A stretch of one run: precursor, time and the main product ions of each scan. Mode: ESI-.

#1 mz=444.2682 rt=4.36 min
BEGIN PEAKS
96.0134 [1.00]
103.0647 [0.43]
104.0342 [0.43]
108.0484 [0.43]
113.0391 [0.50]
114.0574 [0.43]
122.9751 [0.43]
124.0105 [1.00]
128.0602 [0.43]
130.0686 [0.50]
137.9694 [0.43]
151.0880 [0.43]
154.0563 [1.00]
172.1160 [1.00]
195.0372 [1.00]
223.0107 [0.50]
224.0612 [0.50]
268.1807 [0.50]
280.0037 [0.50]
280.1237 [0.50]
280.9852 [0.43]
284.1127 [0.50]
286.0584 [0.43]
286.1820 [0.50]
297.1544 [1.00]
298.1217 [0.43]
299.1101 [0.43]
312.1549 [0.43]
313.1389 [0.43]
314.1867 [0.50]
326.0413 [0.43]
394.1782 [0.50]
400.2110 [1.00]
409.1782 [0.50]
414.2252 [1.00]
426.2233 [0.50]
END PEAKS

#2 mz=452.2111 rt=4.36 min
BEGIN PEAKS
46.9982 [0.29]
60.0189 [0.29]
61.9924 [0.29]
100.0426 [0.33]
101.0219 [0.33]
111.0592 [0.33]
112.0418 [0.33]
113.0660 [0.29]
119.0271 [0.33]
138.0553 [0.67]
143.0499 [0.33]
152.9976 [0.33]
155.0819 [1.00]
158.0465 [0.33]
182.0488 [0.33]
187.1101 [0.33]
195.0509 [1.00]
199.0753 [1.00]
225.1564 [0.33]
227.1387 [0.67]
228.1246 [0.67]
231.0994 [0.67]
247.0549 [0.33]
288.0679 [0.67]
294.1990 [0.29]
312.0978 [0.29]
314.1319 [0.29]
316.0627 [0.29]
325.0321 [0.29]
332.1034 [0.29]
348.1214 [0.33]
350.1328 [0.29]
368.2637 [0.33]
422.1626 [0.33]
434.1777 [0.33]
449.1387 [0.33]
END PEAKS

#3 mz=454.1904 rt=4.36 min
BEGIN PEAKS
45.9959 [0.29]
59.0139 [0.29]
61.9890 [1.00]
96.9618 [0.29]
98.0218 [0.29]
99.0457 [0.29]
102.0329 [0.33]
102.9705 [0.29]
114.0514 [0.33]
116.0350 [0.67]
124.0058 [0.33]
126.0217 [0.29]
138.0569 [0.29]
140.0338 [0.29]
143.9624 [0.29]
144.0703 [0.33]
160.0154 [0.29]
161.0695 [0.29]
174.9762 [0.33]
199.0753 [0.33]
231.1080 [0.33]
233.1012 [0.33]
234.9888 [0.29]
237.8389 [0.29]
243.1608 [0.33]
250.1592 [0.29]
251.1048 [0.29]
263.1189 [0.33]
270.1797 [0.29]
284.1577 [0.29]
294.1774 [0.29]
297.1786 [0.29]
312.1053 [0.29]
339.1575 [0.29]
354.2654 [0.33]
452.3131 [0.67]
END PEAKS

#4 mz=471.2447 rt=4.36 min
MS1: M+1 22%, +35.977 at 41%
BEGIN PEAKS
141.0651 [0.50]
168.0784 [1.00]
173.0890 [0.50]
198.0812 [0.50]
212.0677 [0.50]
213.0921 [1.00]
224.9730 [0.50]
239.1171 [1.00]
240.1308 [0.50]
257.1083 [0.50]
258.1504 [1.00]
269.9973 [0.43]
271.9474 [0.43]
274.0603 [0.43]
281.1265 [0.43]
284.1340 [1.00]
286.2057 [0.43]
293.1274 [0.43]
297.1059 [0.43]
301.0844 [0.43]
305.0280 [0.43]
311.1303 [0.50]
320.1909 [0.43]
338.9453 [0.43]
341.1532 [0.50]
343.1392 [0.43]
351.0958 [0.43]
354.0803 [0.43]
355.1627 [0.43]
394.1615 [0.50]
410.2022 [0.50]
411.1078 [0.50]
412.1884 [0.50]
435.1621 [0.50]
453.2012 [1.00]
454.2849 [0.50]
END PEAKS

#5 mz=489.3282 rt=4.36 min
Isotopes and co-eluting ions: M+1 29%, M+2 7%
BEGIN PEAKS
59.0107 [0.06]
61.9879 [0.06]
73.0286 [0.06]
75.9858 [0.06]
80.9180 [0.07]
89.0223 [0.06]
94.9834 [0.06]
119.0317 [0.06]
122.0247 [0.06]
124.0011 [0.07]
134.0542 [0.06]
153.0272 [0.06]
157.0146 [0.06]
165.0315 [0.06]
177.0364 [0.06]
188.0667 [0.06]
195.0450 [1.00]
197.0599 [0.06]
198.0851 [0.06]
200.1136 [0.06]
205.0701 [0.06]
258.1504 [0.13]
268.1163 [0.13]
301.1966 [0.06]
306.9922 [0.06]
324.0144 [0.06]
328.2348 [0.06]
328.9634 [0.06]
329.1469 [0.06]
340.0251 [0.06]
345.1544 [0.06]
345.9825 [0.06]
375.2135 [0.06]
393.2302 [0.06]
399.1181 [0.06]
410.1766 [0.06]
END PEAKS

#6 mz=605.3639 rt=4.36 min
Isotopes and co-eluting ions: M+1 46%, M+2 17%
BEGIN PEAKS
81.9554 [0.03]
116.0305 [0.03]
130.0894 [0.03]
150.9844 [0.03]
152.9941 [1.00]
160.0634 [0.03]
173.0298 [0.03]
195.0450 [0.07]
197.0619 [0.03]
217.9859 [0.03]
225.9880 [0.03]
235.0686 [0.03]
259.0136 [0.03]
279.0827 [0.03]
302.0826 [0.03]
306.0843 [0.03]
310.1767 [0.03]
311.2642 [0.03]
313.1190 [0.03]
324.0625 [0.03]
345.1883 [0.03]
347.0210 [0.03]
358.9413 [0.03]
384.1456 [0.03]
384.2888 [0.03]
391.1568 [0.03]
396.0051 [0.03]
397.9454 [0.03]
422.2550 [0.03]
425.9971 [0.03]
441.9810 [0.03]
445.1360 [0.03]
446.1565 [0.03]
451.3095 [0.04]
463.1154 [0.04]
489.3117 [0.04]
END PEAKS

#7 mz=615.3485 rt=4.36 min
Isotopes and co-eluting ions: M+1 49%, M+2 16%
BEGIN PEAKS
61.9935 [1.00]
99.0094 [0.86]
116.0714 [0.86]
152.9976 [0.86]
162.0251 [0.86]
183.0932 [0.86]
200.0083 [1.00]
216.9952 [0.86]
269.1459 [0.86]
273.0609 [0.86]
283.0336 [0.86]
298.9959 [0.86]
312.1649 [1.00]
322.0746 [0.86]
331.0644 [0.86]
337.0206 [0.86]
367.2397 [0.86]
374.0004 [0.86]
374.9930 [1.00]
393.0992 [0.86]
394.1838 [0.86]
395.9379 [0.86]
397.1497 [0.86]
402.9736 [0.86]
405.1290 [0.86]
421.2333 [0.86]
465.2318 [0.86]
472.9169 [0.86]
481.0378 [0.86]
481.2320 [0.86]
488.1653 [0.86]
488.6591 [0.86]
495.0670 [0.86]
571.2836 [1.00]
597.3230 [1.00]
613.3796 [1.00]
END PEAKS

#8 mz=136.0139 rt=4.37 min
BEGIN PEAKS
41.9962 [0.29]
44.0171 [0.67]
63.9651 [1.00]
66.0099 [0.29]
78.9605 [0.29]
79.9614 [0.29]
END PEAKS

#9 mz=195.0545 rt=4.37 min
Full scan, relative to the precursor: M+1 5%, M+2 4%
BEGIN PEAKS
79.9564 [1.00]
80.9635 [0.28]
87.0550 [0.14]
106.9803 [0.27]
124.0120 [0.03]
129.0672 [0.04]
131.0819 [0.03]
END PEAKS

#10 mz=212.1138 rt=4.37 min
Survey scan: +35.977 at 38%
BEGIN PEAKS
66.0145 [0.29]
76.9751 [0.67]
79.9576 [1.00]
80.9736 [0.29]
81.9477 [0.29]
84.0448 [0.29]
87.0078 [0.33]
94.9739 [0.33]
106.9817 [0.33]
113.0152 [0.29]
124.0089 [0.33]
125.0392 [0.29]
129.0656 [0.29]
130.0814 [0.67]
141.0034 [0.33]
146.0964 [0.29]
149.0480 [0.29]
169.0417 [0.29]
184.0185 [0.29]
195.0450 [0.67]
END PEAKS

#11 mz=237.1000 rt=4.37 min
BEGIN PEAKS
50.0073 [0.29]
58.0281 [0.29]
59.0160 [1.00]
61.9890 [0.67]
71.0108 [0.33]
74.0251 [0.29]
75.0053 [0.29]
78.9193 [0.29]
83.0506 [0.33]
85.0306 [0.29]
87.0091 [0.29]
89.0249 [0.29]
99.0108 [0.29]
106.0390 [0.29]
107.0472 [0.33]
114.0184 [0.29]
114.9748 [0.67]
119.0501 [0.33]
120.9900 [0.29]
121.0997 [0.29]
122.0309 [0.29]
130.0830 [0.33]
134.0688 [0.29]
134.9571 [0.33]
148.0478 [0.29]
149.0927 [0.29]
158.9594 [1.00]
159.8501 [0.29]
165.0388 [0.29]
165.9861 [0.29]
175.1120 [0.29]
176.0747 [0.33]
176.9691 [1.00]
189.9756 [0.29]
193.0151 [0.29]
194.9862 [0.33]
END PEAKS

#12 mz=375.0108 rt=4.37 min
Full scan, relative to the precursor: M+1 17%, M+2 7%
BEGIN PEAKS
42.0008 [0.07]
59.0139 [0.21]
61.9890 [0.14]
72.9602 [0.06]
74.9895 [0.06]
78.9630 [0.14]
80.9130 [0.06]
108.0454 [0.07]
114.9703 [0.06]
119.0333 [0.07]
125.9964 [0.07]
127.0349 [0.06]
145.0215 [0.07]
149.1321 [0.06]
150.0603 [0.06]
150.1963 [0.06]
152.9959 [0.29]
153.9952 [0.14]
154.1854 [0.06]
156.9847 [0.06]
158.0482 [0.06]
158.9612 [0.07]
167.1069 [0.06]
173.0076 [0.71]
176.9728 [0.07]
195.0450 [0.07]
201.0291 [0.07]
216.9994 [1.00]
232.9704 [0.06]
239.0736 [0.06]
242.1756 [0.06]
248.9649 [0.06]
256.9933 [0.06]
270.9842 [0.07]
292.9951 [0.07]
314.9669 [0.07]
END PEAKS

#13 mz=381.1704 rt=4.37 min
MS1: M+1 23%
BEGIN PEAKS
44.0218 [0.06]
57.9767 [0.06]
59.0171 [0.11]
61.9879 [0.11]
70.0313 [0.05]
74.0264 [0.40]
78.9180 [0.11]
86.0275 [0.06]
98.0302 [0.06]
100.9372 [0.05]
110.0810 [0.05]
112.9480 [0.05]
114.0064 [0.05]
116.0335 [0.63]
118.0525 [0.06]
124.0105 [0.11]
125.0423 [0.05]
141.0184 [0.05]
142.0131 [0.06]
151.0397 [0.05]
152.0448 [0.06]
152.9941 [0.06]
159.0002 [0.11]
160.0580 [1.00]
173.0150 [0.23]
195.0411 [0.06]
201.0192 [0.11]
217.0014 [0.38]
218.9039 [0.05]
220.9316 [0.05]
224.0549 [0.05]
232.9468 [0.05]
245.1040 [0.05]
267.1737 [0.05]
269.0721 [0.05]
292.0769 [0.05]
END PEAKS

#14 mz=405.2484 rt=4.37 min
BEGIN PEAKS
57.0336 [0.43]
61.9901 [1.00]
71.0120 [0.43]
74.0251 [0.43]
98.0218 [0.43]
108.9911 [0.43]
116.0380 [0.43]
122.9735 [0.43]
126.0548 [0.43]
130.0846 [0.43]
139.0478 [0.43]
140.0172 [0.43]
141.0117 [0.43]
142.9827 [0.43]
147.0304 [0.43]
155.0014 [0.43]
159.0037 [0.50]
160.0634 [1.00]
173.0169 [0.43]
179.0446 [0.43]
184.0585 [1.00]
186.9948 [0.43]
195.0411 [0.50]
200.0739 [0.43]
217.0221 [0.43]
223.0107 [0.43]
224.1854 [0.43]
226.1232 [0.43]
248.9937 [0.43]
267.7184 [0.43]
274.0231 [0.43]
277.9897 [0.43]
284.9566 [0.43]
294.1798 [0.43]
298.0465 [0.43]
302.2194 [0.43]
END PEAKS

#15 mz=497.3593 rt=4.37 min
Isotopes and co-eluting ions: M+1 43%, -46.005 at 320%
BEGIN PEAKS
61.9890 [0.43]
95.0492 [0.43]
101.0233 [0.50]
119.0363 [0.43]
126.9051 [0.43]
129.0209 [0.43]
140.0671 [0.43]
142.0114 [0.43]
149.0463 [0.43]
152.9941 [0.43]
159.0515 [0.43]
164.0689 [0.43]
187.1101 [0.43]
191.1123 [0.43]
195.0470 [0.43]
269.1620 [1.00]
293.1370 [0.43]
298.0101 [0.43]
298.9934 [0.43]
299.2073 [0.43]
301.2137 [0.43]
303.0799 [0.43]
314.1220 [0.43]
316.9553 [0.43]
332.9772 [1.00]
341.1714 [0.50]
348.0165 [0.43]
353.2082 [0.43]
354.9561 [0.43]
355.1229 [0.43]
380.0006 [0.43]
381.1548 [0.43]
393.0992 [0.43]
395.1945 [0.43]
437.1754 [0.50]
479.2333 [0.50]
END PEAKS

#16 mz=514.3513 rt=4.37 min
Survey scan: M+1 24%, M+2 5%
BEGIN PEAKS
61.9879 [1.00]
END PEAKS

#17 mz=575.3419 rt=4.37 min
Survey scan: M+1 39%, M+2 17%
BEGIN PEAKS
61.9879 [0.24]
94.9780 [0.12]
101.0276 [0.05]
122.9735 [1.00]
124.9685 [0.05]
127.9267 [0.05]
142.0549 [0.05]
171.0098 [0.06]
192.0616 [0.05]
205.0601 [0.05]
217.0056 [0.05]
220.1365 [0.05]
235.0125 [0.05]
236.1125 [0.05]
247.0307 [0.05]
253.9252 [0.05]
280.0648 [0.05]
280.9310 [0.05]
292.2691 [0.05]
293.1683 [0.06]
296.9872 [0.05]
340.1909 [0.05]
344.0952 [0.05]
351.0458 [0.05]
354.1147 [0.06]
355.1203 [0.05]
355.3560 [0.05]
387.0016 [0.05]
396.0274 [0.05]
411.0451 [0.05]
437.1549 [0.05]
445.2190 [0.05]
452.3371 [0.06]
493.0211 [0.06]
496.2684 [0.06]
512.2643 [0.06]
END PEAKS

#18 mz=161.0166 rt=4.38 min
BEGIN PEAKS
41.0040 [0.67]
43.0178 [0.29]
45.0016 [0.33]
59.0139 [0.33]
61.0160 [0.29]
71.0179 [0.33]
72.9746 [0.29]
86.0262 [0.29]
99.0095 [0.29]
101.0630 [1.00]
116.9209 [0.29]
END PEAKS

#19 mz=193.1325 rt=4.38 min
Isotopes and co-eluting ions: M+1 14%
BEGIN PEAKS
59.0139 [1.00]
61.9924 [0.43]
64.0214 [0.43]
71.0499 [0.43]
75.0066 [0.43]
81.0382 [0.43]
83.0250 [0.43]
125.0236 [0.43]
143.0316 [0.43]
165.0768 [0.43]
END PEAKS

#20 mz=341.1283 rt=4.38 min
BEGIN PEAKS
41.9962 [0.29]
45.9921 [0.29]
59.0129 [0.33]
61.9880 [0.29]
71.0168 [0.33]
82.0674 [0.29]
83.0570 [0.33]
84.0036 [0.29]
95.0109 [0.29]
97.0449 [0.29]
101.0262 [0.29]
103.0491 [0.29]
108.0061 [0.29]
109.0411 [0.33]
112.0746 [0.29]
114.0200 [0.29]
115.0397 [0.29]
119.9813 [0.33]
130.0896 [0.33]
155.0628 [0.33]
157.0606 [1.00]
183.0135 [0.29]
185.0170 [0.29]
185.1490 [0.29]
187.0546 [0.29]
191.0601 [0.29]
199.0041 [0.29]
201.0831 [1.00]
211.1316 [0.29]
214.0329 [0.29]
217.0845 [0.29]
221.1073 [0.29]
226.0896 [0.29]
281.2635 [0.33]
293.1373 [0.67]
296.9173 [0.33]
END PEAKS

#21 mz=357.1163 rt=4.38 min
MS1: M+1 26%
BEGIN PEAKS
41.9990 [0.09]
44.0171 [0.09]
59.0118 [0.03]
61.9891 [0.06]
62.9822 [0.02]
63.9630 [0.15]
64.9717 [0.09]
71.0120 [0.02]
72.0103 [0.06]
83.0558 [0.02]
86.0015 [0.02]
100.0118 [0.02]
119.0579 [0.02]
127.0398 [0.03]
130.0896 [0.02]
132.0459 [0.02]
134.0445 [0.02]
135.0356 [0.02]
136.0090 [1.00]
140.0573 [0.02]
140.9835 [0.02]
146.0422 [0.02]
150.0587 [0.03]
192.9665 [0.03]
199.0656 [0.02]
200.9018 [0.02]
201.0971 [0.02]
210.1221 [0.02]
214.9735 [0.02]
216.9954 [0.03]
219.1266 [0.02]
252.0858 [0.06]
256.9756 [0.03]
296.0849 [0.03]
297.2443 [0.03]
313.1243 [0.03]
END PEAKS

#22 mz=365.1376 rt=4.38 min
BEGIN PEAKS
41.9972 [0.03]
43.0224 [0.03]
55.0183 [0.03]
59.0096 [0.04]
61.9880 [0.03]
64.9694 [0.03]
72.0103 [0.04]
73.0287 [0.04]
82.0343 [0.07]
85.0281 [0.03]
87.0066 [0.04]
88.0413 [0.03]
94.0272 [0.03]
98.0275 [0.03]
99.0081 [0.22]
100.0399 [0.07]
112.0107 [0.03]
115.0533 [0.04]
116.0351 [0.07]
122.9767 [0.03]
126.0186 [0.28]
129.0945 [0.03]
136.0073 [0.07]
139.0496 [0.04]
144.0300 [1.00]
145.0301 [0.04]
157.0729 [0.07]
177.0291 [0.03]
182.0907 [0.04]
183.0781 [0.03]
191.0581 [0.03]
195.0433 [0.03]
197.0858 [0.03]
201.0891 [0.14]
208.1143 [0.03]
305.2468 [0.04]
END PEAKS

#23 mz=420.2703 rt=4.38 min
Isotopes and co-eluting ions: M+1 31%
BEGIN PEAKS
61.9902 [0.33]
80.9156 [0.29]
94.0409 [0.29]
97.9538 [0.29]
99.0081 [0.29]
100.0385 [0.29]
111.0445 [0.29]
116.0684 [0.67]
119.0318 [0.29]
124.9717 [0.29]
128.0667 [0.29]
144.0401 [0.33]
153.0134 [0.29]
154.0477 [1.00]
155.0488 [0.33]
156.0847 [0.29]
157.0553 [0.29]
163.0267 [0.29]
172.0793 [0.29]
180.0503 [0.29]
181.0001 [0.29]
182.0073 [0.29]
195.1434 [0.33]
197.0424 [0.33]
198.0359 [0.67]
199.0457 [0.33]
200.0602 [0.29]
201.9110 [0.29]
203.0188 [0.29]
211.1520 [0.29]
218.0068 [0.29]
220.9360 [0.29]
238.9848 [0.29]
255.1384 [1.00]
275.1784 [0.29]
278.0322 [0.29]
END PEAKS

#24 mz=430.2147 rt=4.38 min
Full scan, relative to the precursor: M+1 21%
BEGIN PEAKS
73.0395 [0.17]
96.0080 [0.06]
98.0219 [0.06]
98.9955 [0.11]
101.0262 [0.05]
108.0003 [0.05]
110.0310 [0.06]
114.0260 [0.11]
124.0074 [0.11]
130.0863 [0.06]
136.0123 [0.11]
139.0910 [0.11]
150.0587 [0.06]
153.0308 [0.22]
155.0505 [0.06]
165.0696 [0.11]
169.0949 [0.11]
180.0428 [0.11]
185.0572 [0.06]
194.0475 [0.06]
209.0438 [0.06]
217.0058 [0.06]
223.1054 [0.06]
227.1135 [0.11]
229.1597 [0.11]
235.1011 [0.06]
262.1216 [0.22]
278.1189 [0.11]
288.0730 [0.11]
295.1256 [0.11]
306.1043 [0.17]
334.2301 [0.06]
338.1415 [1.00]
352.2531 [0.06]
370.2489 [0.17]
386.2007 [0.06]
END PEAKS

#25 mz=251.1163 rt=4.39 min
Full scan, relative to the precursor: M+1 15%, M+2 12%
BEGIN PEAKS
59.0161 [0.43]
87.0551 [1.00]
90.9902 [0.43]
124.0090 [0.43]
155.0470 [0.43]
177.0440 [0.43]
189.0646 [0.43]
205.1287 [0.43]
221.1512 [0.43]
END PEAKS

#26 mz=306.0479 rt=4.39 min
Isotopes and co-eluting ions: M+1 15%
BEGIN PEAKS
46.9982 [0.67]
59.0139 [0.67]
60.0211 [0.29]
61.9880 [0.67]
73.0299 [0.29]
94.0259 [0.29]
100.0469 [0.67]
110.0295 [0.33]
115.0487 [0.29]
125.9855 [0.33]
129.0147 [0.29]
138.0571 [0.29]
148.0462 [1.00]
153.0360 [0.29]
155.0540 [0.29]
156.0759 [0.29]
156.9884 [0.29]
158.0095 [0.29]
164.0691 [0.29]
166.0678 [0.29]
169.9677 [0.29]
185.0037 [0.29]
192.0247 [0.29]
196.0140 [0.29]
200.0482 [0.33]
218.0774 [0.29]
227.9614 [0.33]
229.9752 [0.29]
230.9843 [0.29]
249.1248 [0.29]
252.7891 [0.29]
262.1853 [0.29]
END PEAKS

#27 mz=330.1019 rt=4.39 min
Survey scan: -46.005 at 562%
BEGIN PEAKS
59.0150 [0.06]
61.9847 [0.06]
63.9596 [0.23]
64.9694 [0.11]
88.0399 [0.05]
95.0109 [0.05]
96.0080 [0.05]
99.0137 [0.05]
101.9450 [0.05]
108.9957 [1.00]
111.0564 [0.05]
117.0653 [0.05]
120.0644 [0.05]
122.9767 [0.06]
125.0707 [0.05]
129.0434 [0.05]
131.0209 [0.05]
139.0313 [0.05]
144.0367 [0.05]
154.0407 [0.11]
164.0709 [0.05]
169.9604 [0.05]
172.0941 [0.05]
173.1206 [0.05]
178.0889 [0.05]
187.0084 [0.05]
198.0121 [0.06]
207.1524 [0.05]
219.0018 [0.05]
246.1173 [0.05]
251.1206 [0.05]
252.1684 [0.11]
264.1185 [0.06]
270.1892 [0.06]
281.0396 [0.05]
294.1415 [0.11]
END PEAKS

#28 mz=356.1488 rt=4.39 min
BEGIN PEAKS
59.0161 [0.08]
61.9891 [0.83]
78.9643 [0.08]
79.9589 [0.10]
80.9649 [0.08]
94.9835 [0.10]
97.0324 [0.08]
114.0605 [0.08]
117.0136 [0.08]
122.9736 [1.00]
126.0597 [0.08]
127.0461 [0.08]
134.0494 [0.08]
134.8936 [0.10]
135.0356 [0.10]
139.9193 [0.08]
141.0519 [0.08]
145.0927 [0.08]
152.0293 [0.08]
153.0325 [0.08]
167.1380 [0.08]
175.0489 [0.08]
180.0522 [0.08]
182.0793 [0.08]
195.0433 [0.08]
197.1252 [0.08]
200.0403 [0.10]
213.0759 [0.08]
217.0327 [0.08]
219.1412 [0.08]
225.0175 [0.08]
230.0498 [0.08]
236.0847 [0.10]
244.0581 [0.08]
282.0771 [0.10]
295.9978 [0.10]
END PEAKS

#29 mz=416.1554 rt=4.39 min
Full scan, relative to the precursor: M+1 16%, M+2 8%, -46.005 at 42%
BEGIN PEAKS
79.9602 [0.03]
195.0452 [1.00]
END PEAKS

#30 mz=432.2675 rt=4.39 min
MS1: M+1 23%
BEGIN PEAKS
59.0161 [0.02]
61.9880 [0.42]
131.0836 [0.02]
138.0208 [0.02]
167.0853 [0.04]
195.0433 [1.00]
211.1092 [0.02]
262.0920 [0.02]
290.0417 [0.02]
340.1550 [0.02]
END PEAKS

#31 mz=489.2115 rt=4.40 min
BEGIN PEAKS
59.0139 [0.27]
61.9891 [0.13]
89.0277 [0.11]
114.0560 [0.11]
119.0410 [0.11]
122.9736 [0.11]
124.0028 [0.27]
161.0464 [0.11]
183.1447 [0.11]
187.1026 [0.11]
194.0436 [0.11]
195.0413 [1.00]
199.0497 [0.11]
206.1181 [0.11]
208.0129 [0.11]
210.0487 [0.11]
218.0027 [0.11]
224.1204 [0.13]
229.8303 [0.11]
230.9395 [0.11]
238.0277 [0.11]
241.1229 [0.11]
254.8781 [0.11]
255.0912 [0.11]
267.1716 [0.11]
268.1165 [0.13]
272.1052 [0.11]
301.9901 [0.11]
302.1219 [0.11]
309.1384 [0.13]
315.1792 [0.13]
322.9633 [0.11]
331.0315 [0.11]
335.2303 [0.11]
426.2905 [0.13]
451.3249 [0.13]
END PEAKS

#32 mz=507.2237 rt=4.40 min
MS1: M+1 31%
BEGIN PEAKS
59.0183 [0.29]
108.0061 [0.29]
112.9870 [0.29]
120.0059 [0.29]
122.9814 [0.29]
125.0613 [0.29]
127.0113 [0.29]
141.0686 [0.29]
142.0568 [0.29]
143.9928 [0.29]
153.9954 [0.29]
160.0529 [0.29]
161.9179 [0.29]
181.0417 [0.29]
195.0433 [0.33]
195.2396 [0.29]
195.9412 [0.29]
201.0253 [0.29]
258.1303 [0.33]
284.1295 [0.29]
286.0563 [0.29]
293.1084 [0.33]
295.9978 [0.29]
314.1820 [0.29]
327.0981 [0.29]
342.9287 [0.29]
343.2228 [0.33]
344.1060 [0.29]
357.1547 [0.29]
380.9823 [0.29]
394.1758 [0.33]
412.1517 [0.33]
425.0119 [0.33]
453.1957 [0.33]
471.2227 [1.00]
489.3122 [0.67]
END PEAKS

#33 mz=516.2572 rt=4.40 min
BEGIN PEAKS
61.9891 [1.00]
63.9944 [0.08]
121.0767 [0.06]
128.0349 [0.06]
138.0472 [0.06]
149.0448 [0.06]
154.0460 [0.08]
163.1398 [0.06]
178.0439 [0.06]
183.0401 [0.06]
186.0143 [0.06]
189.0336 [0.06]
195.0354 [0.06]
200.0482 [0.15]
202.0448 [0.06]
205.0039 [0.06]
210.1221 [0.06]
217.1197 [0.06]
222.1639 [0.06]
295.0701 [0.08]
307.0319 [0.06]
308.0325 [0.06]
315.0545 [0.06]
317.1007 [0.06]
320.1057 [0.06]
338.9689 [0.06]
357.0352 [0.06]
374.0415 [0.06]
375.2275 [0.06]
375.9983 [0.06]
418.0326 [0.06]
429.8959 [0.06]
430.1903 [0.06]
438.0696 [0.06]
456.3154 [0.08]
472.1902 [0.15]
END PEAKS

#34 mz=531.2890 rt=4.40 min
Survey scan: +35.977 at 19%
BEGIN PEAKS
61.9880 [0.28]
78.9144 [0.19]
101.0616 [0.08]
114.0515 [0.08]
119.0364 [0.08]
122.9814 [0.08]
134.0462 [0.08]
145.0183 [0.08]
148.0445 [0.08]
177.0328 [0.08]
179.0392 [0.08]
185.0304 [0.08]
195.1178 [0.19]
201.0473 [0.09]
309.1631 [0.09]
310.1746 [1.00]
367.0381 [0.08]
368.2344 [0.08]
369.1843 [0.08]
369.6732 [0.08]
372.1198 [0.08]
376.1209 [0.08]
377.1845 [0.08]
382.1682 [0.08]
383.1551 [0.08]
388.1142 [0.08]
394.1703 [0.09]
404.8494 [0.08]
407.0267 [0.08]
411.1168 [0.08]
422.9458 [0.08]
449.0528 [0.09]
453.2166 [0.09]
468.3078 [0.19]
471.2136 [0.28]
472.2116 [0.19]
END PEAKS

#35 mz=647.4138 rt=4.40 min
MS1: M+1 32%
BEGIN PEAKS
131.0836 [0.02]
161.0143 [0.02]
195.0433 [1.00]
195.8960 [0.02]
201.0572 [0.02]
206.0132 [0.02]
209.1048 [0.02]
266.0748 [0.02]
270.0391 [0.02]
300.9238 [0.02]
310.1671 [0.02]
316.9781 [0.02]
321.1273 [0.02]
339.0647 [0.02]
347.9933 [0.02]
351.1409 [0.02]
369.1600 [0.02]
387.9841 [0.02]
401.1931 [0.02]
411.0797 [0.02]
411.2250 [0.02]
412.1746 [0.02]
428.2629 [0.02]
433.1801 [0.02]
440.0160 [0.02]
467.1560 [0.02]
471.2014 [0.02]
477.7859 [0.02]
497.2931 [0.02]
505.1112 [0.02]
511.2729 [0.02]
521.8994 [0.02]
524.6253 [0.02]
587.2856 [0.02]
603.2284 [0.02]
647.4048 [0.02]
END PEAKS

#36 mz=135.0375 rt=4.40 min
BEGIN PEAKS
55.0194 [1.00]
65.0125 [1.00]
90.9727 [1.00]
92.0226 [1.00]
102.9278 [1.00]
108.0207 [1.00]
END PEAKS

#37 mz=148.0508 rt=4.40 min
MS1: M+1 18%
BEGIN PEAKS
46.9973 [1.00]
END PEAKS

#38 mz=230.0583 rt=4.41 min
BEGIN PEAKS
46.9973 [0.50]
58.0281 [0.43]
58.9967 [1.00]
61.9913 [0.43]
72.0436 [0.43]
79.9564 [0.43]
81.0344 [0.43]
83.0532 [0.43]
100.0792 [0.50]
111.9809 [0.43]
130.0879 [0.50]
131.0257 [0.43]
138.9667 [0.43]
142.0852 [0.43]
145.0673 [0.43]
148.0393 [0.43]
150.0656 [0.43]
156.1443 [0.43]
159.0286 [0.43]
212.1353 [0.50]
END PEAKS

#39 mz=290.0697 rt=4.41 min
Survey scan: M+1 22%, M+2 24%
BEGIN PEAKS
46.9982 [0.50]
59.0139 [0.43]
61.9913 [0.50]
63.9978 [0.43]
79.9602 [0.43]
110.0250 [0.43]
114.0935 [0.43]
119.0318 [0.43]
120.0182 [0.43]
123.0281 [0.43]
126.9052 [0.43]
128.0412 [0.43]
139.1225 [0.43]
148.0393 [0.43]
153.9953 [0.43]
158.0607 [0.43]
163.0123 [0.43]
169.9860 [0.50]
170.9897 [0.43]
171.1165 [0.43]
172.0295 [0.43]
180.0145 [0.43]
184.0529 [0.43]
186.9949 [0.43]
190.1268 [0.43]
212.0637 [0.43]
213.0061 [1.00]
214.0205 [0.43]
222.0696 [0.43]
243.2047 [0.43]
END PEAKS

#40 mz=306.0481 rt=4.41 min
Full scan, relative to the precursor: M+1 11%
BEGIN PEAKS
46.9953 [0.50]
58.9956 [0.25]
61.9913 [0.25]
63.9641 [0.21]
84.9983 [0.25]
97.0296 [0.21]
100.0357 [0.21]
111.0149 [0.25]
122.0916 [0.21]
122.9752 [0.21]
129.0178 [0.21]
130.0559 [0.21]
130.9629 [0.21]
135.0535 [0.21]
143.0080 [0.21]
148.0428 [1.00]
150.0638 [0.21]
154.0023 [0.21]
157.0024 [0.21]
163.0356 [0.21]
174.9875 [0.21]
177.0402 [0.21]
183.9767 [0.21]
185.9951 [0.21]
189.0317 [0.21]
202.0208 [0.21]
217.9736 [0.25]
225.9523 [0.21]
229.9879 [0.25]
249.0959 [0.21]
274.1606 [0.21]
288.1039 [0.21]
290.0799 [0.21]
END PEAKS

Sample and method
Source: Haliotis discus hannai
Mass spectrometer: ABI Sciex 5600 TripleTOF
Study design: Juvenile Pacific abalone were acclimated at 10 °C or 30 °C for 62 days, then exposed to acute 31 °C heat stress. Hepatopancreas metabolomes were compared before and after heat exposure to study metabolic adaptation to heat.
Acclimation: 30 °C for 62 days
Treatment: 31 °C acute heat for 3 hours
Material: hepatopancreas
Method: negative ion mode, HILIC
This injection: heat exposure: group H exposure to 31°C for 3hours
Dataset: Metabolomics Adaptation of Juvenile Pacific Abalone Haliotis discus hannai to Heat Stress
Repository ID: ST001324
